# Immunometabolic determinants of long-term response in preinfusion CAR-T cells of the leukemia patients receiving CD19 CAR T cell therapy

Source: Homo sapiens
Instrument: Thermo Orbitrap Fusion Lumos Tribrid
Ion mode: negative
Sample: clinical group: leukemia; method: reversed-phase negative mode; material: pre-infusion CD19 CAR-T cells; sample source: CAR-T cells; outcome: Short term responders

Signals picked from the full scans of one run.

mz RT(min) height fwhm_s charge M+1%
462.9848 8.86 6.7e4 3 - -
122.0251 8.86 6.3e4 8 - -
202.0517 8.87 2.5e5 5 - -
312.1726 8.87 2.2e5 52 - -
202.1181 8.87 1.2e5 6 - -
187.9423 8.87 9.6e4 41 - -
615.0085 8.87 9.4e4 33 - -
623.0354 8.87 7.0e4 9 - -
192.9904 8.87 6.9e4 4 - -
254.9875 8.87 6.5e4 5 - -
417.0364 8.87 6.4e4 26 - -
535.0403 8.87 6.2e4 3 - -
481.0495 8.87 5.2e4 5 - -
828.5722 8.88 1.9e5 60 - -
854.5928 8.88 1.2e5 60 - -
766.5405 8.88 1.1e5 35 - -
441.0367 8.88 6.8e4 7 - -
639.0302 8.88 6.5e4 5 - -
339.2007 8.89 1.4e5 28 - -
641.0252 8.89 8.8e4 6 - -
832.6054 8.89 8.4e4 10 - -
129.0197 8.89 7.3e4 53 - -
635.0141 8.89 7.0e4 3 - -
647.0164 8.90 9.4e4 22 - -
126.9052 8.90 5.8e4 17 - -
111.0202 8.91 5.8e4 19 - -
465.0555 8.92 5.0e4 9 - -
319.0198 8.93 7.2e4 46 - -
627.0287 8.93 6.4e4 6 - -
313.1647 8.93 6.0e4 8 - -
242.9875 8.93 5.4e4 11 - -
328.9858 8.93 5.3e4 7 - -
372.1437 8.94 1.7e5 49 - -
266.9879 8.94 7.1e4 7 - -
327.0079 8.94 6.6e4 70 - -
621.0390 8.94 6.0e4 5 - -
202.1258 8.95 1.4e5 9 - -
202.2493 8.95 9.9e4 6 - -
201.9066 8.95 9.7e4 5 - -
229.1810 8.95 7.9e4 4 - -
236.9965 8.96 5.9e4 5 - -
829.5772 8.96 5.4e4 5 - -
202.0454 8.97 3.0e5 7 - -
613.0309 8.98 7.7e4 9 - -
697.0493 8.98 7.4e4 5 - -
116.9960 8.98 6.7e4 8 - -
629.0628 8.98 6.1e4 9 - -
475.0396 8.98 5.1e4 11 - -
307.0194 8.99 5.7e4 51 - -
337.0300 8.99 5.4e4 7 - -
375.0260 8.99 5.4e4 9 - -
693.0383 9.00 8.7e4 29 - -
832.6060 9.00 7.5e4 22 - -
595.0412 9.00 6.7e4 7 - -
245.0044 9.00 6.4e4 10 - -
493.0502 9.00 5.5e4 7 - -
675.0476 9.01 6.5e4 5 - -
593.0252 9.01 6.3e4 10 - -
409.0297 9.01 5.9e4 6 - -
460.9870 9.01 5.6e4 11 - -
536.9988 9.02 6.9e4 11 - -
254.9876 9.02 5.8e4 10 - -
363.0259 9.02 5.5e4 17 - -
573.0189 9.04 7.0e4 12 - -
621.0178 9.04 6.9e4 3 - -
595.0019 9.04 6.2e4 15 - -
455.0340 9.04 5.9e4 6 - -
494.9904 9.04 5.6e4 12 - -
746.5146 9.05 6.9e4 3 - -
127.0153 9.05 5.5e4 10 - -
404.9808 9.06 7.3e4 48 - -
711.0282 9.06 5.8e4 9 - -
330.9830 9.06 5.6e4 14 - -
202.4721 9.08 3.0e5 13 - -
202.0473 9.08 2.5e5 9 - -
201.0731 9.08 9.3e4 5 - -
715.0414 9.10 6.6e4 11 - -
613.0103 9.10 5.6e4 3 - -
205.0089 9.11 8.0e4 130 - -
639.0295 9.11 6.0e4 6 - -
571.0221 9.11 6.0e4 41 - -
421.0296 9.12 5.7e4 7 - -
202.0481 9.13 2.2e5 6 - -
679.0233 9.13 7.8e4 21 - -
201.0004 9.13 5.8e4 5 - -
390.9849 9.13 5.7e4 6 - -
621.0388 9.13 5.2e4 3 - -
575.0347 9.13 5.0e4 3 - -
202.1150 9.14 1.6e5 6 - -
631.0213 9.14 8.9e4 12 - -
593.0054 9.14 6.8e4 23 - -
597.0568 9.14 6.8e4 4 - -
409.0299 9.14 6.6e4 6 - -
378.9842 9.14 5.9e4 14 - -
508.9866 9.14 5.4e4 3 - -
253.0106 9.14 5.2e4 5 - -
126.9052 9.15 5.8e4 22 - -
202.1088 9.18 2.2e5 3 - -
254.9876 9.18 6.1e4 12 - -
202.4716 9.19 3.1e5 3 - -
808.2863 9.19 1.3e5 16 - -
201.0731 9.19 8.2e4 9 - -
433.0295 9.19 6.0e4 47 - -
391.0203 9.19 5.9e4 55 - -
591.0086 9.19 5.5e4 11 - -
111.0201 9.19 5.1e4 8 - -
390.9840 9.21 6.6e4 7 - -
496.9877 9.21 5.4e4 16 - -
746.5149 9.22 9.0e4 24 - -
764.5253 9.22 8.4e4 30 - -
665.0432 9.22 8.2e4 19 - -
852.5778 9.22 6.7e4 10 - -
292.9855 9.22 6.4e4 62 - -
609.0184 9.22 6.1e4 37 - -
416.9815 9.22 5.5e4 11 - -
540.9930 9.22 5.3e4 10 - -
171.0080 9.22 5.2e4 25 - -
421.0297 9.22 5.1e4 8 - -
695.0330 9.23 5.4e4 4 - -
423.0266 9.24 5.5e4 60 - -
577.0324 9.25 6.1e4 33 - -
536.9994 9.25 5.4e4 5 - -
202.0415 9.27 1.4e5 5 - -
202.0462 9.28 1.8e5 6 - -
202.1243 9.28 5.7e4 8 - -
523.0413 9.28 5.0e4 7 - -
697.0485 9.29 7.0e4 27 - -
128.9971 9.29 5.1e4 9 - -
264.1609 9.31 2.4e5 12 - -
243.1969 9.31 5.3e4 2 - -
202.0342 9.31 1.5e5 10 - -
613.0120 9.31 5.4e4 8 - -
202.1121 9.32 9.1e4 2 - -
573.0198 9.32 5.0e4 5 - -
202.0518 9.33 2.5e5 7 - -
201.9993 9.33 1.9e5 13 - -
201.0004 9.33 5.5e4 9 - -
201.6817 9.34 2.6e5 5 - -
665.0428 9.34 6.9e4 25 - -
647.0160 9.34 6.3e4 20 - -
202.1089 9.35 1.7e5 4 - -
194.9070 9.35 8.0e4 14 - -
506.9898 9.35 5.3e4 38 - -
253.0106 9.35 5.2e4 16 - -
249.1498 9.36 9.2e4 3 - -
178.2913 9.38 9.4e4 8 - -
599.0362 9.40 6.3e4 14 - -
597.0562 9.40 5.8e4 6 - -
202.0462 9.41 1.6e5 2 - -
581.0250 9.41 6.5e4 23 - -
545.0443 9.41 5.9e4 6 - -
258.9818 9.41 5.9e4 25 - -
230.9880 9.41 5.3e4 5 - -
202.0485 9.44 2.9e5 6 - -
201.6823 9.46 3.3e5 6 - -
201.3516 9.46 2.4e5 3 - -
533.0248 9.46 5.5e4 6 - -
593.0058 9.46 5.5e4 6 - -
390.9841 9.46 5.3e4 5 - -
198.9842 9.46 5.1e4 18 - -
518.9899 9.47 6.1e4 6 - -
679.0225 9.47 5.3e4 14 - -
306.9831 9.48 5.7e4 10 - -
808.3131 9.50 2.1e5 12 - -
201.9992 9.50 1.8e5 3 - -
126.9052 9.50 5.4e4 34 - -
261.0161 9.50 5.1e4 7 - -
342.9831 9.54 9.4e4 32 - -
266.9886 9.54 6.7e4 81 - -
595.0225 9.54 5.9e4 5 - -
766.5401 9.54 5.4e4 5 - -
256.8468 9.55 5.5e4 15 - -
417.0367 9.55 5.0e4 12 - -
216.8540 9.57 1.6e5 73 - -
201.0733 9.58 6.6e4 6 - -
184.9167 9.58 6.1e4 63 - -
617.0258 9.60 5.6e4 14 - -
178.2918 9.61 6.8e4 7 - -
637.0117 9.61 6.0e4 5 - -
599.0361 9.62 5.4e4 6 - -
443.0336 9.62 5.3e4 53 - -
201.6845 9.63 3.6e5 5 - -
202.0549 9.63 3.2e5 7 - -
202.4718 9.63 2.7e5 4 - -
202.1089 9.63 2.2e5 3 - -
229.9982 9.63 5.8e4 6 - -
202.1120 9.65 1.5e5 7 - -
230.9883 9.65 5.2e4 18 - -
202.1058 9.66 1.5e5 6 - -
573.0193 9.66 5.0e4 23 - -
201.6805 9.67 9.3e4 5 - -
597.0562 9.70 5.2e4 9 - -
647.0159 9.70 5.0e4 6 - -
351.1206 9.72 9.3e4 3 - -
202.0504 9.72 2.0e5 4 - -
202.4732 9.77 3.1e5 3 - -
202.4754 9.79 2.6e5 6 - -
201.6862 9.79 2.2e5 9 - -
808.2861 9.79 1.1e5 16 - -
199.0217 9.79 7.9e4 6 - -
230.9882 9.83 6.1e4 32 - -
595.0223 9.83 5.2e4 17 - -
116.9319 9.84 6.1e4 15 - -
202.0299 9.84 6.1e4 4 - -
202.0549 9.86 2.0e5 6 - -
101.9339 9.91 2.6e5 45 - -
202.4726 9.91 2.4e5 4 - -
202.0482 9.91 2.3e5 7 - -
202.1055 9.91 2.1e5 2 - -
202.0399 9.91 1.9e5 5 - -
202.1213 9.91 1.6e5 6 - -
202.0343 9.91 1.4e5 5 - -
202.1284 9.91 7.4e4 8 - -
200.8604 9.91 6.9e4 43 - -
540.9935 9.91 5.8e4 15 - -
310.9779 9.95 6.4e4 12 - -
201.6830 9.97 3.6e5 4 - -
202.0499 9.97 2.8e5 7 - -
202.1088 9.97 1.3e5 4 - -
128.9970 9.97 5.7e4 50 - -
202.1026 9.99 3.2e5 3 - -
201.6861 9.99 2.8e5 6 - -
201.3521 9.99 1.6e5 3 - -
202.1125 9.99 1.6e5 8 - -
102.9322 9.99 8.3e4 48 - -
693.0371 9.99 5.4e4 14 - -
202.0549 10.00 2.2e5 5 - -
201.9989 10.09 1.4e5 7 - -
603.0097 10.09 5.3e4 4 - -
596.4118 10.11 5.9e4 21 - -
599.0148 10.11 5.6e4 11 - -
573.0194 10.11 5.5e4 7 - -
675.0474 10.11 5.4e4 10 - -
258.9818 10.11 5.2e4 37 - -
224.9991 10.11 5.2e4 4 - -
201.3520 10.16 2.0e5 3 - -
202.1089 10.16 1.9e5 3 - -
202.8096 10.16 1.9e5 3 - -
178.2919 10.19 8.6e4 12 - -
265.0106 10.19 6.9e4 106 - -
204.9882 10.20 5.5e4 48 - -
428.9813 10.20 5.5e4 6 - -
808.3128 10.21 2.1e5 28 - -
201.6861 10.22 3.3e5 3 - -
202.4766 10.22 2.7e5 7 - -
118.9271 10.22 1.7e5 106 - -
117.9193 10.22 1.1e5 23 - -
130.9292 10.22 7.7e4 39 - -
248.9605 10.22 5.0e4 4 - -
114.9343 10.23 2.5e5 93 - -
142.9293 10.23 1.9e5 16 - -
133.9239 10.23 1.8e5 100 - -
113.9265 10.23 1.7e5 29 - -
128.9288 10.23 1.3e5 46 - -
146.9221 10.23 1.1e5 9 - -
429.1957 10.24 3.3e5 3 - -
826.5620 10.24 3.3e5 3 1 62
202.4727 10.24 3.2e5 9 - -
595.4114 10.24 2.1e5 45 - -
202.0448 10.24 1.8e5 3 - -
722.5145 10.24 1.8e5 4 1 38
804.5777 10.24 1.2e5 3 - -
747.5679 10.24 1.1e5 3 - -
583.3814 10.24 9.9e4 4 - -
830.5934 10.24 9.6e4 4 - -
748.5298 10.24 8.6e4 3 - -
379.1571 10.24 7.8e4 6 - -
610.4000 10.24 7.6e4 2 - -
665.0422 10.24 7.2e4 9 - -
253.0106 10.24 7.2e4 67 - -
293.1797 10.24 7.2e4 15 - -
137.8922 10.24 5.9e4 4 - -
697.0473 10.24 5.5e4 17 - -
547.0593 10.24 5.4e4 15 - -
477.0375 10.24 5.4e4 10 - -
411.0271 10.24 5.2e4 42 - -
433.0490 10.24 5.1e4 6 - -
135.8950 10.25 1.7e5 5 - -
118.9244 10.25 1.6e5 5 - -
102.9322 10.25 1.2e5 10 - -
639.0303 10.25 7.2e4 15 - -
255.0267 10.25 6.3e4 105 - -
463.0402 10.25 5.0e4 9 - -
132.9004 10.26 7.2e4 5 - -
573.0382 10.27 5.8e4 12 - -
599.0358 10.27 5.6e4 7 - -
202.1057 10.28 2.6e5 7 - -
202.1213 10.28 8.7e4 11 - -
202.1251 10.28 8.3e4 7 - -
162.9829 10.28 7.0e4 22 - -
589.0327 10.28 6.5e4 50 - -
285.0172 10.28 5.3e4 85 - -
132.9918 10.30 8.5e4 103 - -
166.9939 10.31 1.3e5 122 - -
599.0156 10.31 7.2e4 8 - -
603.0099 10.31 6.8e4 10 - -
543.0286 10.31 5.8e4 25 - -
545.0450 10.31 5.6e4 8 - -
625.0512 10.31 5.6e4 15 - -
221.0038 10.31 5.5e4 67 - -
229.9981 10.31 5.2e4 53 - -
292.9862 10.31 5.1e4 11 - -
579.0081 10.31 5.0e4 11 - -
202.1087 10.32 3.8e5 6 - -
202.0478 10.32 3.7e5 5 - -
201.3520 10.32 2.9e5 3 - -
202.8095 10.32 2.9e5 3 - -
116.9327 10.32 5.8e4 7 - -
369.0363 10.32 5.6e4 81 - -
555.0291 10.32 5.3e4 6 - -
394.9776 10.32 5.3e4 8 - -
539.0351 10.32 5.2e4 24 - -
307.0195 10.32 5.1e4 6 - -
258.9818 10.33 5.2e4 10 - -
559.0027 10.34 6.7e4 10 - -
595.0229 10.35 6.8e4 31 - -
202.1120 10.36 1.1e5 6 - -
591.0289 10.36 6.9e4 39 - -
330.9827 10.36 6.3e4 96 - -
625.0131 10.36 5.8e4 8 - -
462.9848 10.36 5.8e4 9 - -
202.4733 10.37 3.2e5 9 - -
201.6875 10.38 1.9e5 4 - -
191.1079 10.39 5.6e4 36 - -
202.0287 10.42 1.8e5 3 - -
547.4052 10.45 1.2e5 14 - -
411.0270 10.45 7.2e4 29 - -
370.9784 10.45 7.0e4 20 - -
675.0480 10.45 6.6e4 8 - -
389.0236 10.45 6.0e4 19 - -
416.9814 10.45 5.8e4 12 - -
421.0298 10.45 5.8e4 29 - -
270.9816 10.45 5.0e4 13 - -
277.0101 10.45 5.0e4 4 - -
409.0302 10.47 5.9e4 15 - -
596.4115 10.47 5.5e4 27 - -
159.0076 10.47 5.3e4 121 - -
477.0373 10.47 5.1e4 13 - -
483.0276 10.49 6.5e4 23 - -
472.9869 10.49 6.2e4 13 - -
201.6812 10.50 3.7e5 3 - -
183.9922 10.50 1.7e5 121 - -
201.0717 10.50 1.5e5 16 - -
223.0201 10.50 1.1e5 18 - -
609.0195 10.50 1.0e5 3 - -
337.0301 10.50 9.2e4 47 - -
573.0198 10.50 8.2e4 21 - -
294.9830 10.50 6.4e4 26 - -
493.0307 10.50 6.4e4 37 - -
356.9804 10.50 5.9e4 23 - -
331.0209 10.50 5.9e4 61 - -
463.0402 10.50 5.8e4 6 - -
555.0293 10.50 5.6e4 8 - -
184.9168 10.50 5.1e4 3 - -
201.3520 10.52 2.3e5 5 - -
366.9838 10.52 1.1e5 31 - -
232.9851 10.52 8.1e4 64 - -
254.9876 10.52 7.0e4 62 - -
725.0437 10.52 6.9e4 7 - -
697.0482 10.52 6.5e4 8 - -
391.0203 10.52 6.4e4 21 - -
549.0384 10.52 6.1e4 34 - -
733.0314 10.52 5.8e4 5 - -
164.9970 10.52 5.7e4 103 - -
171.0080 10.52 5.4e4 24 - -
589.0128 10.52 5.3e4 6 - -
499.0408 10.52 5.2e4 13 - -
202.0451 10.53 1.3e5 2 - -
202.9917 10.53 6.6e4 102 - -
202.4726 10.56 2.4e5 6 - -
715.0395 10.57 5.8e4 11 - -
601.0308 10.58 1.7e5 46 - -
711.0278 10.58 8.3e4 27 - -
224.9965 10.58 6.7e4 48 - -
201.0003 10.58 6.4e4 84 - -
282.9818 10.58 6.3e4 26 - -
675.0468 10.58 6.2e4 7 - -
343.0204 10.58 5.8e4 38 - -
258.9818 10.58 5.6e4 22 - -
649.0335 10.58 5.1e4 6 - -
312.8366 10.59 5.1e4 6 - -
202.1154 10.61 2.4e5 3 - -
202.0374 10.61 2.4e5 6 - -
639.0304 10.61 6.8e4 12 - -
196.9861 10.61 5.6e4 6 - -
569.0243 10.64 2.0e5 45 - -
587.0151 10.64 1.6e5 54 - -
581.0254 10.64 8.5e4 9 - -
539.0352 10.64 5.7e4 7 - -
584.9997 10.64 5.0e4 3 - -
202.1025 10.65 3.2e5 12 - -
202.0518 10.71 3.3e5 5 - -
571.0226 10.71 6.8e4 7 - -
368.9798 10.72 5.8e4 58 - -
221.0041 10.72 5.3e4 18 - -
118.9271 10.73 1.2e5 20 - -
202.1057 10.74 2.8e5 3 - -
597.0187 10.74 2.3e5 7 - -
565.0123 10.74 2.2e5 39 - -
454.9959 10.74 1.5e5 13 - -
